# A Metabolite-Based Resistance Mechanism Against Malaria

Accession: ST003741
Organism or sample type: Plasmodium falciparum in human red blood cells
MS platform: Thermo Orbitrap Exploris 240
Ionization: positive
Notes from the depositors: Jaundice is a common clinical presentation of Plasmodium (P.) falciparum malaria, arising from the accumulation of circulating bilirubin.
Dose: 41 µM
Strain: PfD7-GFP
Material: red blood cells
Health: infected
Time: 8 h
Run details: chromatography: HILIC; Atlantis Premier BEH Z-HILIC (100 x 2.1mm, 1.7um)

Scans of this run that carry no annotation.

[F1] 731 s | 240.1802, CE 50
#mz	relative abundance %
58.0480	95
97.0488	100
126.8605	96
237.2844	91

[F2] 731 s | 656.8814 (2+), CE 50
#mz	relative abundance %
158.7084	90
168.2814	85
173.0336	76
181.0377	75
181.1896	86
194.9542	88
204.7024	80
209.8768	76
216.9177	80
247.4546	87
269.5096	80
324.1716	75
325.0367	75
349.0021	83
405.9580	100
411.4010	82
412.4160	75
442.8671	78
499.0952	79
525.3820	76
604.0263	81
630.2354	82
640.6157	88
689.8562	89
699.8788	84
706.5515	81
733.1155	100
753.9650	84
801.1220	88
830.4794	85
925.4952	75
973.4024	87
1072.6042	97
1270.2997	88
1298.3700	93
1299.0138	98

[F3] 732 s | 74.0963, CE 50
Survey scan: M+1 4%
#mz	relative abundance %
46.0650	11
74.0964	100

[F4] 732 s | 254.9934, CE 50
#mz	relative abundance %
94.8759	80
155.9987	100
164.9987	83
183.0083	99

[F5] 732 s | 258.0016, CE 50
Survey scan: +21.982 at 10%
#mz	relative abundance %
84.9514	52
123.1280	52
156.9907	86
168.0070	100
191.9636	49

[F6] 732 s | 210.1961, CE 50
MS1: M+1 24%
#mz	relative abundance %
48.9808	72
50.6745	71
66.4551	68
88.2620	68
89.2377	61
139.1226	100

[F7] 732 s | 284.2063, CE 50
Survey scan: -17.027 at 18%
#mz	relative abundance %
54.3047	76
61.6663	85
74.8467	96
87.5043	85
263.5665	100

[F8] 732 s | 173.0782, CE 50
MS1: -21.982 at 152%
#mz	relative abundance %
50.6451	96
113.3642	100
151.0034	99
173.0760	92

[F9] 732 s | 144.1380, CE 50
#mz	relative abundance %
55.8980	22
72.0807	100
98.0598	36
144.1382	44

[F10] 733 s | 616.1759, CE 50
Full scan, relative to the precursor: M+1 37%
#mz	relative abundance %
101.0030	14
207.2070	13
320.3148	13
497.1429	45
498.1486	77
557.1618	69
616.1766	100

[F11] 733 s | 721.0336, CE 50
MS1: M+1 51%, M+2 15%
#mz	relative abundance %
136.0616	25
164.9878	25
290.9570	57
374.1700	28
404.9872	75
484.9559	100
525.9753	37

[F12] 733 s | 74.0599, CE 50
#mz	relative abundance %
46.0651	100
74.0600	7

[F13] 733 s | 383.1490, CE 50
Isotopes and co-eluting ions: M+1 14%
#mz	relative abundance %
127.0323	100
131.9866	57
363.9312	58
364.8636	66

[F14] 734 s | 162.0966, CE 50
#mz	relative abundance %
86.0659	3
87.0737	10
98.0614	6
100.0770	7
115.0880	100
162.0968	17

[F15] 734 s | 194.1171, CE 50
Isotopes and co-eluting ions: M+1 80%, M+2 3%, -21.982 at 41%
#mz	relative abundance %
58.0652	27
107.0492	22
135.0439	100
194.1174	47

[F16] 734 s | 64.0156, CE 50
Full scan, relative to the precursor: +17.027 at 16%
#mz	relative abundance %
41.8020	81
42.4763	100
43.6017	100
46.9927	98

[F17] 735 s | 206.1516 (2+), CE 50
#mz	relative abundance %
53.2687	7
58.0652	27
60.0808	9
65.6294	8
70.0649	15
78.7580	7
84.0805	40
104.5258	7
143.5600	7
206.1522	100
241.1542	12
285.8876	9

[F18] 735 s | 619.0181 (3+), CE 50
#mz	relative abundance %
155.7102	78
482.6127	90
777.1837	88
883.9620	100

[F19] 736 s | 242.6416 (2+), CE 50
#mz	relative abundance %
58.0651	69
67.0542	22
70.0291	9
70.0651	12
72.6419	6
74.0238	14
75.1337	7
84.0806	100
88.0004	10
88.0392	65
93.1393	7
93.6135	7
98.0781	16
99.0077	7
116.0333	8
126.0913	8
134.0448	16
142.6771	7
149.7398	7
153.6126	24
185.1284	19
195.1496	9
197.6441	9
237.8429	7
240.0781	7
240.1698	37
242.6427	16
306.2187	27
334.2135	9
351.2391	8
369.2473	8
406.9122	7

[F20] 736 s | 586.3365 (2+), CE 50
#mz	relative abundance %
129.1024	100
168.1490	53
168.4960	47
225.7990	57
320.5471	46
350.1280	54
1025.4028	65

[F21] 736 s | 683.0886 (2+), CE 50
#mz	relative abundance %
284.3591	98
451.4253	100

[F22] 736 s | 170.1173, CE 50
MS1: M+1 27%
#mz	relative abundance %
55.0543	100
83.0853	50
97.1016	52
107.0864	63
164.9523	55

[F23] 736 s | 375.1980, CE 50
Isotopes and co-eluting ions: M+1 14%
#mz	relative abundance %
62.9693	69
70.0652	93
102.8882	74
116.0717	71
375.1996	100

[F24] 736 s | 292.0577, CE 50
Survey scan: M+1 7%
#mz	relative abundance %
80.0495	100
97.0287	44
104.2967	12
167.3307	11
228.4234	16

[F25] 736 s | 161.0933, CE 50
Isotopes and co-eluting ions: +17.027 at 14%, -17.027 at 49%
#mz	relative abundance %
43.0472	12
86.0705	12
99.0741	18
114.0847	100
115.0883	33
126.8941	13
138.8657	12

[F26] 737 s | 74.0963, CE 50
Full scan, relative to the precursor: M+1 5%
#mz	relative abundance %
46.0651	11
74.0964	100

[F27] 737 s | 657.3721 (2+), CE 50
#mz	relative abundance %
157.0983	100
185.1640	87
193.3171	90
473.0824	89

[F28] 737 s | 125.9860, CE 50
#mz	relative abundance %
40.5275	77
45.4397	83
46.6704	74
80.0489	87
108.0442	100

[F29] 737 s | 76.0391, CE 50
#mz	relative abundance %
64.3377	50
76.0393	100

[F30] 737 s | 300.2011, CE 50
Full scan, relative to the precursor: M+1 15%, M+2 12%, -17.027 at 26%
#mz	relative abundance %
53.6050	80
63.9915	85
73.8604	94
80.4108	81
97.0588	85
100.2206	93
105.3151	100
136.0498	80

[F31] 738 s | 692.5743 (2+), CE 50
#mz	relative abundance %
163.0609	100
290.9560	90
378.6077	92

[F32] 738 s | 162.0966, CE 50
#mz	relative abundance %
86.0658	3
87.0738	12
98.0613	7
100.0770	7
115.0879	100
162.0967	18

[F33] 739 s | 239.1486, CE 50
#mz	relative abundance %
70.0652	52
88.0760	66
89.0597	89
99.0920	38
131.1182	100

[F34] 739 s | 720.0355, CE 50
#mz	relative abundance %
78.0062	22
136.0620	42
176.0489	25
289.9636	21
290.9561	67
404.9897	74
484.9569	100

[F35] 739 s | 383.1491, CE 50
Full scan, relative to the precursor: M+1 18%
#mz	relative abundance %
87.0243	58
108.0561	100
127.0326	92
169.1407	70
189.8706	64
280.0854	83
357.2500	60

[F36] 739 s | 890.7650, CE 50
#mz	relative abundance %
105.2974	86
119.6932	83
268.0792	100
351.0955	82
726.1135	85

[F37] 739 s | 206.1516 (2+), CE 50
#mz	relative abundance %
58.0651	47
70.0651	25
84.0805	52
105.3972	10
149.5576	10
159.0098	11
206.1524	100
241.1555	15
261.8448	10
262.7636	10
329.7753	11
333.5006	11

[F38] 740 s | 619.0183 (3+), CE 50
#mz	relative abundance %
185.1658	100
419.8414	85
434.4448	81
917.7712	83
1247.8833	95

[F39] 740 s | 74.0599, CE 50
#mz	relative abundance %
46.0651	100
74.0601	9

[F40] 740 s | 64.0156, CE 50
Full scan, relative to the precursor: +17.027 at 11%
#mz	relative abundance %
50.1997	98
53.2004	100
